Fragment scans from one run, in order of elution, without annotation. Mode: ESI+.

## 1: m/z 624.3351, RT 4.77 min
<mzs>223.0523 224.0548 225.0582 226.0621 271.2050 272.2090 273.2138 274.2175 279.1143 280.1168 281.1200 282.1254 335.1777 336.1820 337.1828 338.1872 369.3512 399.0636 454.1319 455.1283 456.1313 509.1753 510.1898 511.1909 512.1948 567.2502 568.2579 607.4239</mzs>
<intensities>8 8 7 5 6 9 6 5 9 15 11 7 6 15 17 7 33 6 11 25 22 5 11 62 100 31 99 5</intensities>

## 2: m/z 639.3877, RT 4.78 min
<mzs>215.1430 216.1461 223.0516 224.0549 271.2059 272.2094 279.1146 280.1178 335.1777 336.1810 397.0597 398.0639 434.1581 453.1222 454.1260 509.1840 510.1871 565.2474 566.2493 620.3222 621.3109 622.3116 623.3625 623.7323 623.7775 623.9457 624.1403 624.3289</mzs>
<intensities>3 3 7 5 7 8 9 8 11 14 3 3 2 10 14 23 32 14 44 5 9 100 6 5 3 8 8 5</intensities>

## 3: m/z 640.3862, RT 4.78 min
<mzs>223.0520 224.0553 271.2056 272.2093 273.2116 279.1142 280.1180 281.1208 335.1766 336.1806 337.1833 453.1224 454.1256 455.1290 509.1842 510.1884 511.1908 566.2498 567.2535 622.3121 623.3146</mzs>
<intensities>4 3 2 4 2 4 4 3 3 6 4 2 7 8 4 20 30 10 32 7 100</intensities>

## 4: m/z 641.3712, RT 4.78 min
<mzs>336.1812 455.1278 456.1317 510.1879 511.1917 512.1946 567.2523 568.2570 623.3159 624.3204</mzs>
<intensities>2 3 3 3 11 16 6 16 5 100</intensities>

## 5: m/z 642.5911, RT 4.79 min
<mzs>369.3534 455.1298 456.1256 511.1964 512.1936 513.1972 568.2574 569.2599 624.3248 625.3221</mzs>
<intensities>3 2 3 3 11 13 6 13 5 100</intensities>

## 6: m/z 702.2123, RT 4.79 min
<mzs>73.0479 149.0458 207.0305 223.0644 225.0414 266.9957 281.0519 285.0080 297.0835 315.0914 341.0195 355.0702 359.0271 369.3519 371.1006 389.1115 429.0884 445.1185 467.3812 519.1355 643.2748 643.2980 644.2947 651.1434 667.1744 685.1968 685.2369 702.2111</mzs>
<intensities>2 2 3 13 2 7 14 2 8 2 21 50 3 1 53 1 39 34 2 2 2 5 14 2 11 4 2 100</intensities>

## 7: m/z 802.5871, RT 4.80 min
<mzs>184.0733 369.3528 417.2134 784.5861 785.5539 802.5908</mzs>
<intensities>19 20 2 100 3 35</intensities>

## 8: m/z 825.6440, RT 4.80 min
<mzs>184.0737 185.0762 807.5739</mzs>
<intensities>23 3 100</intensities>

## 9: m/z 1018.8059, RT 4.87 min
<mzs>369.3521 501.3947 518.4208 621.3081 1018.8076</mzs>
<intensities>100 12 14 3 19</intensities>

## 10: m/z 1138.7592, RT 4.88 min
<mzs>509.1852 565.2482 621.3114 638.3362</mzs>
<intensities>3 6 100 53</intensities>

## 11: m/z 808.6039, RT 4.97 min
<mzs>184.0733 369.3529 589.4807 749.4979 772.5481 773.5541 790.5753</mzs>
<intensities>29 2 2 3 2 4 100</intensities>

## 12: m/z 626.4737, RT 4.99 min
<mzs>105.0718 161.1322 223.0949 293.2141 367.3376 369.3523 383.3361 397.3771 591.4485 608.4741 609.4502 626.4722</mzs>
<intensities>3 2 4 2 9 100 3 3 16 3 3 45</intensities>

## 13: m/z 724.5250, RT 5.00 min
<mzs>100.1131 102.1288 293.2110 369.3465 383.3281 383.3508 397.2981 451.2682 605.4774 625.4144 664.4438 664.4773 667.2141 683.2337 689.4909 707.4122 707.4886 722.1998 724.5208</mzs>
<intensities>2 2 1 2 2 1 1 1 2 2 1 1 1 44 1 2 1 1 100</intensities>

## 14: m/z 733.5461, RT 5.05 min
<mzs>282.2781 306.2794 315.1941 365.1941 367.3355 369.3537 370.3518 381.3189 383.3306 399.3492 601.4196 673.4031 675.5513 697.5189 698.4738 698.5037 715.5247 715.5566 716.5039 716.5462 731.2005</mzs>
<intensities>13 2 3 8 4 32 2 3 100 5 2 6 7 19 4 3 23 3 7 5 4</intensities>

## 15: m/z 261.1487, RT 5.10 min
<mzs>56.9665 98.9757 99.9819 140.0016 141.0146 141.0378 158.9984 159.0154 201.0726 244.1931</mzs>
<intensities>3 100 25 17 4 6 23 5 64 6</intensities>

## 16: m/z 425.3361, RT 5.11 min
<mzs>57.0726 57.0862 89.0583 133.1083 135.0817 149.0962 150.0280 163.0715 205.1581 233.1458 247.1691 249.1505 257.1212 311.1971 313.1795 368.2257 369.2447 369.2900 383.3298 390.3737 408.4028</mzs>
<intensities>9 3 2 3 2 3 2 3 10 6 6 7 29 4 95 3 100 3 4 2 7</intensities>

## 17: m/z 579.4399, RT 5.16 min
<mzs>71.0868 147.1170 175.1467 367.3434 368.3331 369.3536 383.3277 385.3290 462.4039 538.3965 561.3753 561.4472 562.4073 579.4474</mzs>
<intensities>3 4 2 9 22 88 15 13 14 11 8 31 12 100</intensities>

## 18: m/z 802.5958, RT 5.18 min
<mzs>184.0735 784.5836 802.5931</mzs>
<intensities>21 100 51</intensities>

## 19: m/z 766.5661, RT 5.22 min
<mzs>184.0758 277.2167 331.1900 367.3380 369.3538 381.1899 383.3325 384.3320 398.2268 437.3246 449.2962 475.3088 491.3658 493.3235 517.4208 517.4420 589.4805 605.4762 607.4217 615.4939 706.4354 713.5178 730.5376 731.5384 748.5316 748.5709 749.5361 766.5648</mzs>
<intensities>1 2 3 6 9 1 41 5 1 4 2 2 1 1 1 1 4 4 3 3 5 10 2 13 5 2 20 100</intensities>

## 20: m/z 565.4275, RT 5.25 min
<mzs>383.3311</mzs>
<intensities>100</intensities>

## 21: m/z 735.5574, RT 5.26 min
<mzs>81.0691 123.1198 133.0992 135.1198 147.1192 161.1330 175.1485 184.0758 205.1939 213.1492 217.1912 243.2082 257.2288 349.1995 367.2116 367.3426 369.3510 383.3366 384.3377 385.3336 675.4387 699.5344 700.5197 717.4932 717.5430 718.5285 735.5527</mzs>
<intensities>1 1 1 2 2 3 2 5 1 3 1 2 1 3 9 2 47 4 2 2 1 5 1 2 11 2 100</intensities>

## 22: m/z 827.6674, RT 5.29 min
<mzs>184.0739 185.0768 809.5881</mzs>
<intensities>19 3 100</intensities>

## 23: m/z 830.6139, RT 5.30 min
<mzs>184.0726 185.0791 186.0764 367.3338 397.3868 647.5052 771.4926 771.5216 774.4747 795.5632 809.6020 810.5901 811.5878 812.6019 812.6954 827.9424</mzs>
<intensities>19 3 5 2 3 8 6 4 2 8 4 4 5 100 3 3</intensities>

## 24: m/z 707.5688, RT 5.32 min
<mzs>95.0871 163.1054 184.0722 339.1120 369.3465 370.3684 391.2862 433.1459 479.3222 494.4897 500.4756 500.4970 518.4841 524.5003 621.3212 634.3543 647.4491 648.4932 690.2032 690.4202 690.4814 690.5098 707.5652</mzs>
<intensities>1 1 2 1 2 1 2 1 1 5 1 1 1 15 1 1 1 24 1 1 1 2 100</intensities>

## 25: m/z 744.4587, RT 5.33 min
<mzs>163.1147 179.1078 184.0713 203.1445 219.1740 341.1975 352.3529 353.3599 367.3347 369.3531 383.3194 540.4698 622.4457 622.4615 632.3266 640.4670 684.4802 684.5222 688.3980 691.5309 709.5609 726.5193 726.5613 727.4753 744.4631</mzs>
<intensities>8 6 4 3 100 4 2 7 9 11 3 6 2 2 46 5 5 3 40 6 3 5 2 4 24</intensities>

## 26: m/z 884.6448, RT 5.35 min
<mzs>184.0729 806.5741 808.5852 808.6495 822.5023 824.4729 826.5964 848.5911 848.6341 849.5786 866.5860 866.6449 867.6278</mzs>
<intensities>17 4 100 2 4 3 84 3 2 4 4 3 3</intensities>

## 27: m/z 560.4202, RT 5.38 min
<mzs>121.1022 136.1268 145.1010 150.1321 155.0738 159.1132 161.1303 176.1500 215.1817 227.0634 270.3293 273.0974 367.3370 369.3477 370.3535 371.3596 371.3929 371.7602 383.3145 384.3431 385.3288 385.3504 418.1657 500.3759 525.4023 543.3940 543.4289 560.4172</mzs>
<intensities>2 5 5 2 3 2 3 3 3 3 2 10 48 14 65 100 4 4 5 3 3 26 7 7 15 20 2 11</intensities>

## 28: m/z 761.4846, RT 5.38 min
<mzs>163.1118 179.1069 184.0749 203.1428 219.1735 369.3549 371.3426 383.3334 393.1971 470.2274 519.2177 526.2878 576.2658 631.3273 632.3316 632.3831 688.3997 688.4327 701.4966 703.5678 708.5662 743.5342 744.4619 744.5595</mzs>
<intensities>7 7 5 3 100 7 3 12 4 6 7 4 11 2 37 4 49 7 2 11 3 16 56 3</intensities>

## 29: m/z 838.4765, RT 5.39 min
<mzs>184.0719 431.3511 506.3415 506.3775 547.3577 605.4797 620.3287 779.4598 779.5183 785.5817 791.5208 802.5526 803.5787 806.6059 808.5886 809.6210 820.5851 821.4868 821.5312 828.6196 838.4779</mzs>
<intensities>8 13 1 1 1 1 2 2 1 1 2 1 1 1 2 1 25 1 1 1 100</intensities>

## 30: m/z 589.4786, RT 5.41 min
<mzs>121.0999 179.1883 199.1360 243.2148 313.2670 335.2563 369.3523 370.3533 385.3468 419.7669 427.3143 554.4478 571.4640 571.4862 589.4802</mzs>
<intensities>3 3 2 3 6 1 22 10 1 4 3 6 15 16 100</intensities>

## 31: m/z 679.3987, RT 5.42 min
<mzs>59.0633 340.3568 340.3847 369.3495 370.3588 619.3524 619.4207 621.3366 661.4631 679.3932</mzs>
<intensities>5 16 1 1 1 1 4 3 1 100</intensities>

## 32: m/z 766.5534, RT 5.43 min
<mzs>184.0727 293.2128 331.1927 349.2031 367.3394 369.3543 383.3307 384.3333 385.3386 401.1853 437.3291 439.3055 439.3413 449.2837 467.3615 475.3033 493.2837 589.4758 605.4776 615.5029 633.4888 713.5288 730.5407 731.5394 748.5347 749.5315 749.5663 766.5560</mzs>
<intensities>2 6 1 1 7 4 25 2 1 1 1 3 3 1 1 2 9 1 14 2 1 2 1 6 2 12 2 100</intensities>

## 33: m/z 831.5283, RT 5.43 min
<mzs>163.1116 184.0735 185.0783 219.1750 350.1743 369.3583 378.1631 401.2082 506.1907 540.2549 568.3364 648.5453 660.4070 702.3785 771.5537 772.5253 778.5637 786.5084 796.5628 811.6115 812.6067 813.6128 814.5692</mzs>
<intensities>3 14 3 17 7 2 2 3 2 3 9 2 2 3 5 6 3 100 3 5 3 54 4</intensities>

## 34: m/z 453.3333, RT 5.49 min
<mzs>88.1127 88.1248 187.0357 239.1464 327.3440 417.3729 435.3771 435.3998 436.3589 453.3331</mzs>
<intensities>3 1 31 2 1 1 4 1 1 100</intensities>

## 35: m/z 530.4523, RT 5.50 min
<mzs>167.0680 199.1090 207.1028 217.1206 367.3390 368.3459 369.2919 369.3513 431.3496 495.4524 513.3937 530.4482</mzs>
<intensities>6 3 8 5 2 8 5 14 100 2 3 35</intensities>

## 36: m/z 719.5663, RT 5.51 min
<mzs>184.0726 241.1949 350.2018 368.3378 369.3488 370.3578 383.3345 384.3340 385.3412 430.3858 666.5324 684.5161 684.5468 701.5131 701.5740 702.5040 717.2500 719.5663</mzs>
<intensities>25 1 1 1 1 4 2 2 3 1 5 2 2 1 7 2 1 100</intensities>

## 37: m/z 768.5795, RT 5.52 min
<mzs>147.1181 189.1624 243.2101 347.1865 365.1983 367.3366 369.3519 383.2065 383.3317 384.3345 439.3429 477.3241 589.4870 697.5126 715.5396 733.5391 750.5354 751.5562 768.5797</mzs>
<intensities>2 2 2 5 11 16 88 4 34 3 4 4 4 3 8 23 2 17 100</intensities>

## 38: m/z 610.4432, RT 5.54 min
<mzs>109.0994 121.1016 125.1311 135.1216 221.0860 224.0934 229.1981 242.0679 242.1001 242.1225 242.1375 244.2147 267.0000 337.2056 351.2549 355.0720 367.3347 369.3504 370.3541 383.3320 415.0418 550.3854 550.4283 575.4656 592.4401 593.4399 593.4619 593.4766</mzs>
<intensities>2 5 4 9 5 5 6 7 20 7 10 5 3 16 6 15 2 100 11 6 4 14 25 27 10 22 19 5</intensities>

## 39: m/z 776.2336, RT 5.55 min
<mzs>149.0437 184.0728 207.0320 221.0837 223.0640 266.9978 268.9774 281.0505 285.0090 297.0810 299.0618 341.0179 355.0691 359.0272 371.1015 389.1111 415.0351 429.0880 445.1199 503.1062 519.1395 593.4543 717.4472 725.1659 741.1936 776.2316</mzs>
<intensities>1 1 1 1 6 4 1 13 2 6 4 12 41 3 42 3 3 24 25 16 5 1 2 1 18 100</intensities>

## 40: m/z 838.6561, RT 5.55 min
<mzs>184.0732 299.2057 369.3586 428.3551 431.3507 547.3647 605.4863 743.5327 780.5624 785.5841 803.5813 803.6356 806.5601 807.4410 820.6157 821.5569 821.5991</mzs>
<intensities>22 2 8 7 100 2 3 3 5 4 3 3 7 2 55 2 5</intensities>

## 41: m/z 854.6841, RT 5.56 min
<mzs>149.0224 167.0342 184.0730 261.1447 279.1570 391.2837 408.3111 429.3705 447.3448 464.4150 810.4906 836.6157 854.6838</mzs>
<intensities>13 5 11 2 6 100 4 22 13 2 2 56 11</intensities>

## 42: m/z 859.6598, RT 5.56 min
<mzs>184.0724 413.2661 469.3149 469.3351 469.3613 800.5338 806.5789 824.5752 841.5372 841.5884 841.6528 842.5546 842.6512 856.9387 859.6572</mzs>
<intensities>12 31 1 3 4 1 1 1 1 4 1 1 1 1 100</intensities>

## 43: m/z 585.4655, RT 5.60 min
<mzs>59.0629 121.0989 147.1210 159.1184 161.1306 175.1398 195.0373 200.1518 201.1644 233.2273 244.2184 367.3374 368.3363 369.3434 369.3552 370.3557 383.3295 384.3289 413.2661 567.4316 568.4371 585.4662</mzs>
<intensities>11 3 6 3 4 4 8 3 2 4 4 47 100 16 25 79 14 6 6 15 30 77</intensities>

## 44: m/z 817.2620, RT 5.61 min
<mzs>59.0630 163.1122 179.1054 184.0724 217.1580 219.1727 259.1463 293.2037 367.3469 369.3400 370.3526 383.3280 470.2358 490.3567 564.3412 632.3521 688.3945 730.5167 730.5427 744.4780 782.5450 798.5765 798.6326 799.5985 799.6302 800.5306 808.6046 817.2571</mzs>
<intensities>8 2 5 11 4 22 2 2 3 3 4 3 3 2 2 4 8 9 18 6 6 3 5 19 9 21 4 100</intensities>

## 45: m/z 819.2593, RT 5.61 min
<mzs>59.0630 121.0973 149.0238 184.0674 219.1733 220.1740 279.1587 294.2280 367.3280 368.3458 369.3474 370.3407 391.2912 392.2829 429.2402 522.3447 690.4082 731.5208 731.5723 748.5424 783.5500 784.5637 801.5966 802.4699 802.5099 802.5945 817.6416 819.2538</mzs>
<intensities>5 2 2 4 2 8 3 2 2 4 11 6 2 2 21 10 5 10 1 1 6 4 8 4 4 8 1 100</intensities>

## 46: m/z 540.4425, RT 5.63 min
<mzs>59.0624 89.0641 133.0840 207.0330 264.2666 327.2045 369.3560 372.9667 507.3615 523.3779 523.4185 523.5005 540.4445</mzs>
<intensities>1 2 5 1 5 23 55 2 9 5 14 17 100</intensities>

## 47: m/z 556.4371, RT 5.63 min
<mzs>123.1159 135.1148 135.1233 147.1143 161.1313 165.1593 170.0811 171.0777 175.1489 188.0911 189.1623 215.1832 229.1846 243.2061 257.2281 259.2393 287.2652 353.2487 367.3461 369.3544 371.2221 371.3875 383.3286 384.3344 521.4060 538.4208 539.4120 556.4376</mzs>
<intensities>1 2 2 3 4 2 4 2 3 5 2 5 3 2 3 4 2 2 6 68 5 2 5 10 3 36 2 100</intensities>

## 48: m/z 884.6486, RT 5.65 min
<mzs>100.1127 184.0741 808.5885 824.5726 826.5946 866.6005 866.6569</mzs>
<intensities>2 12 72 2 100 3 4</intensities>

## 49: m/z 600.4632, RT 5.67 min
<mzs>133.0894 161.1362 179.1796 181.0824 243.2112 259.2418 313.2667 313.2842 367.3324 369.3538 370.3459 370.3550 373.1245 381.3438 383.3363 385.3562 540.3575 547.4654 565.4300 582.4398 583.4348 583.4521 583.4842 600.4651</mzs>
<intensities>5 1 3 5 2 2 3 3 17 69 3 4 4 6 19 15 7 5 7 5 5 5 9 100</intensities>

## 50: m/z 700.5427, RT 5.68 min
<mzs>145.1040 147.1162 161.1312 211.1685 227.1771 241.1982 283.2512 311.2430 337.2752 367.2699 369.3517 383.3323 383.3483 384.3339 385.2644 387.2903 537.3958 647.4751 647.5030 664.5089 665.5110 682.5006 682.5243 683.5342 700.5377</mzs>
<intensities>3 2 4 2 3 4 3 12 13 2 38 6 7 30 8 3 5 8 19 5 100 3 22 3 66</intensities>

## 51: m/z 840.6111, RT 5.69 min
<mzs>184.0738 369.3597 580.5366 763.5388 782.5648 782.5818 787.6249 805.5656 808.5685 808.5914 822.6002</mzs>
<intensities>26 4 5 2 2 2 2 2 4 6 100</intensities>

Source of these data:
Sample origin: Rattus norvegicus
Study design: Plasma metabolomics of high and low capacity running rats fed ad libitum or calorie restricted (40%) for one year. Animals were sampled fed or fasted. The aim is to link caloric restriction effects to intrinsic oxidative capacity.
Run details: time: 52 weeks of diet; method: reversed phase LC-QTOF; material: plasma; feeding state: Fast; genotype: high capacity runner; treatment: ad libitum feeding
Title: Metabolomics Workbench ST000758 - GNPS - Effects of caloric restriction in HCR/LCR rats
